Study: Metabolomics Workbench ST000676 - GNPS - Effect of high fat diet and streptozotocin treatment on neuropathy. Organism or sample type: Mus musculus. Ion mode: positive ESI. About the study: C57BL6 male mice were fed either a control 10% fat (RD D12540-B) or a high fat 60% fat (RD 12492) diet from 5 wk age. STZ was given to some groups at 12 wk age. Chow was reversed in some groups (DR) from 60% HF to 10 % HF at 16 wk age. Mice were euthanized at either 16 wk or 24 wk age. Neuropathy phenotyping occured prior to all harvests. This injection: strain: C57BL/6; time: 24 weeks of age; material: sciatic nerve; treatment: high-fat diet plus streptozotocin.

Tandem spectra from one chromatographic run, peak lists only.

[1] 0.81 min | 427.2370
peak 427.234 / 1.00
peak 418.795 / 0.01
peak 410.344 / 0.01
peak 410.316 / 0.01
peak 344.984 / 0.01
peak 284.172 / 0.01
peak 115.074 / 0.01
peak 59.063 / 0.29

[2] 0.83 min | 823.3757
peak 823.380 / 0.69
peak 455.168 / 0.05
peak 454.171 / 0.02
peak 453.165 / 0.04
peak 437.193 / 1.00
peak 409.169 / 0.31

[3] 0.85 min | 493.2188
peak 493.213 / 1.00
peak 451.165 / 0.78
peak 448.215 / 0.02
peak 437.137 / 0.02
peak 433.153 / 0.16
peak 395.101 / 0.30
peak 387.192 / 0.10
peak 377.090 / 0.07
peak 369.182 / 0.03
peak 351.128 / 0.02
peak 339.043 / 0.03
peak 331.131 / 0.21
peak 321.036 / 0.02
peak 275.071 / 0.02
peak 231.080 / 0.02
peak 175.013 / 0.03
peak 165.029 / 0.02
peak 147.021 / 0.02
peak 97.077 / 0.02
peak 59.065 / 0.02

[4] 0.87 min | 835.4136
peak 835.409 / 0.91
peak 437.191 / 0.52
peak 421.217 / 1.00
peak 420.202 / 0.05
peak 419.184 / 0.02

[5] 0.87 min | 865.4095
peak 865.406 / 0.47
peak 453.166 / 0.32
peak 451.201 / 1.00
peak 437.191 / 0.17
peak 337.121 / 0.03

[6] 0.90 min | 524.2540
peak 524.252 / 0.27
peak 507.225 / 0.09
peak 451.164 / 1.00
peak 433.151 / 0.08
peak 395.102 / 0.14
peak 387.192 / 0.08
peak 377.092 / 0.04
peak 331.130 / 0.10

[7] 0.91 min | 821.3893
peak 821.379 / 0.67
peak 479.234 / 0.03
peak 453.166 / 0.20
peak 437.192 / 1.00
peak 407.181 / 0.82

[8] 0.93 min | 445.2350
peak 445.241 / 1.00
peak 428.378 / 0.01
peak 428.218 / 0.17
peak 428.186 / 0.01
peak 400.227 / 0.03
peak 400.199 / 0.02
peak 386.226 / 0.01
peak 344.144 / 0.03
peak 344.124 / 0.01
peak 343.148 / 0.02
peak 333.102 / 0.02
peak 294.139 / 0.01
peak 220.974 / 0.01
peak 148.131 / 0.01
peak 135.080 / 0.01
peak 133.061 / 0.01
peak 129.053 / 0.01
peak 121.097 / 0.01
peak 120.090 / 0.04
peak 119.084 / 0.05
peak 102.129 / 0.03
peak 59.063 / 0.16

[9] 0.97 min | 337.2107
peak 337.212 / 1.00
peak 319.226 / 0.03
peak 305.211 / 0.01
peak 279.091 / 0.07
peak 277.005 / 0.02
peak 216.951 / 0.03
peak 187.113 / 0.03
peak 159.116 / 0.02
peak 157.099 / 0.01
peak 133.067 / 0.08
peak 119.086 / 0.02
peak 105.067 / 0.01
peak 59.063 / 0.58

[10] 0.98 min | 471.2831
peak 471.286 / 1.00
peak 462.848 / 0.02
peak 454.350 / 0.11
peak 454.332 / 0.02
peak 454.321 / 0.02
peak 430.159 / 0.01
peak 412.209 / 0.01
peak 412.115 / 0.01
peak 411.176 / 0.02
peak 411.115 / 0.12
peak 411.025 / 0.01
peak 328.220 / 0.01
peak 327.203 / 0.01
peak 282.292 / 0.01
peak 282.278 / 0.01
peak 260.228 / 0.01
peak 217.044 / 0.01
peak 216.204 / 0.02
peak 177.120 / 0.02
peak 172.184 / 0.01
peak 133.087 / 0.02
peak 119.087 / 0.01
peak 88.112 / 0.01
peak 85.103 / 0.01
peak 75.101 / 0.01
peak 74.098 / 0.02
peak 71.094 / 0.01
peak 59.063 / 0.15

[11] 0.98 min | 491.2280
peak 491.231 / 1.00
peak 474.261 / 0.01
peak 456.309 / 0.01
peak 435.173 / 0.02
peak 431.086 / 0.01
peak 429.161 / 0.01
peak 428.864 / 0.01
peak 409.155 / 0.01
peak 59.063 / 0.15

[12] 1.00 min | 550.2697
peak 533.277 / 0.16
peak 533.251 / 0.14
peak 533.222 / 0.12
peak 533.204 / 0.34
peak 515.285 / 0.10
peak 505.224 / 1.00
peak 494.189 / 0.14
peak 490.246 / 0.06
peak 489.903 / 0.12
peak 477.186 / 0.12
peak 477.173 / 0.38
peak 449.166 / 0.09
peak 449.157 / 0.11
peak 437.186 / 0.06
peak 399.183 / 0.24
peak 385.160 / 0.38
peak 361.278 / 0.20
peak 361.260 / 0.06
peak 336.123 / 0.08
peak 313.135 / 0.06
peak 279.169 / 0.06
peak 265.108 / 0.43
peak 238.152 / 0.08
peak 230.247 / 0.18
peak 119.092 / 0.07
peak 119.049 / 0.24
peak 105.070 / 0.34
peak 88.115 / 0.06
